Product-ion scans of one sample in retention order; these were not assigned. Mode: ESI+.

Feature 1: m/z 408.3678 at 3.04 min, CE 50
#m/z	I(rel) %
51.2535	74
66.7179	66
95.3897	100
185.5306	78
227.4962	85

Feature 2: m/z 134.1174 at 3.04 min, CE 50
#m/z	I(rel) %
86.0963	100
134.1178	75

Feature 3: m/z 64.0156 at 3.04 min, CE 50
#m/z	I(rel) %
42.2949	76
42.3738	75
42.4158	73
42.5752	85
42.6057	75
43.5169	72
43.7356	79
44.6302	70
45.4021	73
46.2519	76
47.9928	100
48.7367	82
49.9904	67
49.9931	90
53.9896	74
55.2423	70
56.5544	72
56.6608	74
58.7936	74

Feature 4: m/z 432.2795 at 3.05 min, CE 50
#m/z	I(rel) %
69.1010	100
79.5627	89
228.4204	100
345.8053	89

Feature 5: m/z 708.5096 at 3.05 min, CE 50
#m/z	I(rel) %
81.9045	26
327.0774	100
383.1424	92
439.2039	81
495.2640	99
551.3268	69
607.3858	36

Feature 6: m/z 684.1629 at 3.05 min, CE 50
#m/z	I(rel) %
73.0468	100
99.9131	65
124.7530	58

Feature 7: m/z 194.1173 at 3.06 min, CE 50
#m/z	I(rel) %
58.0650	17
107.0492	30
135.0443	100
194.1179	53

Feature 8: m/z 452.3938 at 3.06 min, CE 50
#m/z	I(rel) %
89.0599	100
123.0945	79
163.1502	66
167.2132	83
238.7928	73

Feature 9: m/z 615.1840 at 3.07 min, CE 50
#m/z	I(rel) %
481.1306	19
496.1512	53
497.1542	71
556.1757	59
580.9506	15
615.1827	100

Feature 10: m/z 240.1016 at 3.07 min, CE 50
#m/z	I(rel) %
87.3927	13
92.9389	15
122.3266	13
185.5708	14
240.1022	100

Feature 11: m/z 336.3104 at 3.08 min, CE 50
#m/z	I(rel) %
68.3107	82
88.5903	83
94.9689	83
95.6484	100
301.0150	81

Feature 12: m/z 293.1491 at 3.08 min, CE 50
#m/z	I(rel) %
94.5443	97
114.3660	87
125.1971	100
229.8761	86
265.5609	94

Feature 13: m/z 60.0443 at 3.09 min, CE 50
#m/z	I(rel) %
42.0338	1
43.0178	35
60.0443	100

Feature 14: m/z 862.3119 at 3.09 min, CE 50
#m/z	I(rel) %
468.1024	3
482.1202	4
483.1258	11
497.1424	32
498.1501	60
557.1634	78
557.2769	4
616.1758	100

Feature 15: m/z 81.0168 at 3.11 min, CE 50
#m/z	I(rel) %
54.0337	11
63.0065	15
65.9937	28
81.0171	100

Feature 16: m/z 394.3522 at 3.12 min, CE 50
#m/z	I(rel) %
50.5543	75
76.2707	88
88.7389	71
90.5720	75
104.4153	85
164.8748	74
394.3484	100

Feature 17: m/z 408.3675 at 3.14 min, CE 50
#m/z	I(rel) %
55.5672	100
57.6539	67
60.0212	81
79.7400	83
114.3075	84
228.4255	91
229.2752	78
345.7040	79

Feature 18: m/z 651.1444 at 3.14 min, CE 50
#m/z	I(rel) %
367.3466	24
483.1279	50
497.1449	39
557.1627	60
615.1678	100
651.1454	31

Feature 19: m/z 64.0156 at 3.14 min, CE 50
#m/z	I(rel) %
40.7575	96
40.9372	72
42.0952	75
42.3623	75
45.2650	88
45.9309	71
46.7052	78
47.3711	81
47.4306	76
52.7360	76
52.9480	100
55.8662	82
56.5750	79
57.1581	86
58.2949	74
59.3598	83
60.0017	64
60.0374	71
60.7435	76

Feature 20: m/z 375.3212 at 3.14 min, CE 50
#m/z	I(rel) %
96.7504	78
159.9280	100
185.5762	81
222.8629	76
251.3585	80
344.0050	77

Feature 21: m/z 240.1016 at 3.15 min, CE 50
#m/z	I(rel) %
89.0598	12
119.9247	11
137.1019	13
166.0594	12
240.1016	100

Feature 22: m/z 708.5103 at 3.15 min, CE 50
#m/z	I(rel) %
327.0787	79
383.1389	52
439.2019	59
495.2656	100
551.3264	90

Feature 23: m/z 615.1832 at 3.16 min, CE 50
#m/z	I(rel) %
89.0601	15
331.9026	16
425.0975	16
471.3474	14
481.1274	18
482.1326	20
496.1505	62
497.1574	75
498.1494	18
556.1726	64
557.1661	19
615.1866	100

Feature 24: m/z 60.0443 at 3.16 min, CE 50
#m/z	I(rel) %
42.0338	1
43.0178	36
44.0494	1
60.0443	100

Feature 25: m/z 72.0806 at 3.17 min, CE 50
#m/z	I(rel) %
40.6707	13
41.0894	12
45.3664	15
53.9636	18
55.0542	22
72.0809	100

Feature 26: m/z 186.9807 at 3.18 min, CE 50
#m/z	I(rel) %
52.9310	100
55.0265	87
80.9299	93
88.0218	87

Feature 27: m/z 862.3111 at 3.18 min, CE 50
#m/z	I(rel) %
257.8386	4
341.2880	4
420.9247	4
483.1263	10
496.1277	5
497.1408	35
498.1492	60
557.1628	79
616.1752	100

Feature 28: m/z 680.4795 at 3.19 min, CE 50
#m/z	I(rel) %
107.6854	100
109.8324	98

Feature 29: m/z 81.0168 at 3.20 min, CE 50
#m/z	I(rel) %
41.6931	10
44.7100	9
46.5061	10
65.9936	20
81.0171	100

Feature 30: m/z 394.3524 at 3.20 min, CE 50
#m/z	I(rel) %
123.9389	89
254.8584	100
281.8997	91

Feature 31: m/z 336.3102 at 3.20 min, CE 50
#m/z	I(rel) %
64.7365	80
69.6346	89
84.7987	83
94.6676	96
134.6188	100
144.5541	90

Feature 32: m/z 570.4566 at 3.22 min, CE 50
#m/z	I(rel) %
73.3938	65
82.4105	63
89.0595	100
111.3106	66
190.0464	65
341.1726	75

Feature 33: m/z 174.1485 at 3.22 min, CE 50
#m/z	I(rel) %
73.3869	52
80.6138	46
153.8632	54
174.1508	100

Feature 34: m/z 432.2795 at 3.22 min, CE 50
#m/z	I(rel) %
50.1401	100
56.9794	96
58.5599	96
66.0046	81

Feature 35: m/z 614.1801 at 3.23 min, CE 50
#m/z	I(rel) %
101.0745	8
480.1273	11
481.1324	22
495.1462	50
496.1534	80
555.1678	75
614.1811	100

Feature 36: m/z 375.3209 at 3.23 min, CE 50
#m/z	I(rel) %
56.1858	100
83.8588	92
148.1470	94
150.9892	90
168.1114	89

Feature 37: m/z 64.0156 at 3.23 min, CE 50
#m/z	I(rel) %
42.9985	100
48.9730	93

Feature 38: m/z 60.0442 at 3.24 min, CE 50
#m/z	I(rel) %
42.0337	1
43.0178	36
44.0494	4
45.0572	3
60.0443	100

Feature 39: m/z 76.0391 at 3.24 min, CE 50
#m/z	I(rel) %
65.7742	42
66.8361	44
67.3583	41
73.1467	38
76.0394	100

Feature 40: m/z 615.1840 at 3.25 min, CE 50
#m/z	I(rel) %
65.9997	14
147.1480	16
151.9537	17
257.0700	15
481.1284	21
496.1522	45
497.1579	71
556.1681	82
557.1605	23
615.1811	100

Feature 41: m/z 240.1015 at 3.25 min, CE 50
#m/z	I(rel) %
64.2380	12
88.2231	12
94.6172	13
107.4824	10
133.0891	12
136.3206	11
240.1019	100

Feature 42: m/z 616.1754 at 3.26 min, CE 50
#m/z	I(rel) %
468.1026	6
481.1096	3
482.1179	8
483.1263	15
496.1329	4
497.1419	48
498.1499	77
557.1628	80
616.1758	100

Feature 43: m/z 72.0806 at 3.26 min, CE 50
#m/z	I(rel) %
44.0495	14
72.0807	100

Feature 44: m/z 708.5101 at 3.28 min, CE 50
#m/z	I(rel) %
98.9098	22
275.1390	26
297.9716	26
327.0787	75
383.1399	56
439.2046	60
495.2652	100
551.3303	84
607.3949	43

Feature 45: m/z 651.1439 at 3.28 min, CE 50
#m/z	I(rel) %
71.0649	27
204.2450	27
328.9894	26
338.3324	28
481.8885	27
482.1218	39
483.1280	38
497.1443	61
498.1464	55
515.2153	29
542.1432	53
557.1635	47
592.1380	31
615.1707	100
651.1425	29

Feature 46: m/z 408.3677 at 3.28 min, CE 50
#m/z	I(rel) %
56.1695	85
59.4604	88
60.9358	90
121.2570	97
145.6112	89
228.4278	91
233.4536	100

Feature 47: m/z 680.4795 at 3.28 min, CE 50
#m/z	I(rel) %
119.0891	92
142.8493	100
284.7215	86

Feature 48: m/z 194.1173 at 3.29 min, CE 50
#m/z	I(rel) %
58.0652	35
107.0492	32
132.0843	17
135.0442	100
194.1179	70

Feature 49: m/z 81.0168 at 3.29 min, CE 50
#m/z	I(rel) %
42.0759	10
53.0984	9
59.7225	10
63.0067	15
65.9936	37
81.0170	100

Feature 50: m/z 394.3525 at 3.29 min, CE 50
#m/z	I(rel) %
76.2213	43
80.5810	48
83.2774	48
88.2076	42
109.7040	42
134.0965	56
274.3137	46
394.3475	100

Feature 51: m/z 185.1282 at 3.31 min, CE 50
#m/z	I(rel) %
59.0731	86
116.9717	92
117.9799	100
139.9877	32
140.9963	34
185.1287	89

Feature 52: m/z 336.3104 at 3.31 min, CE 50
#m/z	I(rel) %
71.6490	100
119.4567	98

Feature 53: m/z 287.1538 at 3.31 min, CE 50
#m/z	I(rel) %
50.9937	17
81.0700	27
97.0055	28
177.0680	97
180.0800	100
181.0882	25
181.8215	19

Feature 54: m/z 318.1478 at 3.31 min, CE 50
#m/z	I(rel) %
60.0811	100
95.0602	96
184.9913	70
198.1241	89

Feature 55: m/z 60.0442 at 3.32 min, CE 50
#m/z	I(rel) %
42.0337	1
43.0178	33
44.0494	6
45.0572	4
60.0443	100

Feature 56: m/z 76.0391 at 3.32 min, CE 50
#m/z	I(rel) %
59.7918	33
76.0392	100

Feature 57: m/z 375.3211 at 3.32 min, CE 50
#m/z	I(rel) %
53.1579	73
53.5761	86
60.7745	100
85.9467	86
90.1243	85
115.0380	80
152.3147	82
158.6842	82
202.4183	88

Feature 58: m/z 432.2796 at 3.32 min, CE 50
#m/z	I(rel) %
89.0596	100
98.0200	66
139.9822	57
274.0843	58

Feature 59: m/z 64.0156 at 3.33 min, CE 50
#m/z	I(rel) %
40.7854	75
41.3502	80
43.2355	100
47.1654	84
54.8823	83

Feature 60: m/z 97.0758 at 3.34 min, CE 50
#m/z	I(rel) %
45.0467	6
97.0759	100

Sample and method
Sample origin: Homo sapiens (uninfected)
MS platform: Thermo Orbitrap Exploris 240
Health: uninfected
Material: red blood cells
Time: 12 h
Treatment: vehicle (DMSO)
Sample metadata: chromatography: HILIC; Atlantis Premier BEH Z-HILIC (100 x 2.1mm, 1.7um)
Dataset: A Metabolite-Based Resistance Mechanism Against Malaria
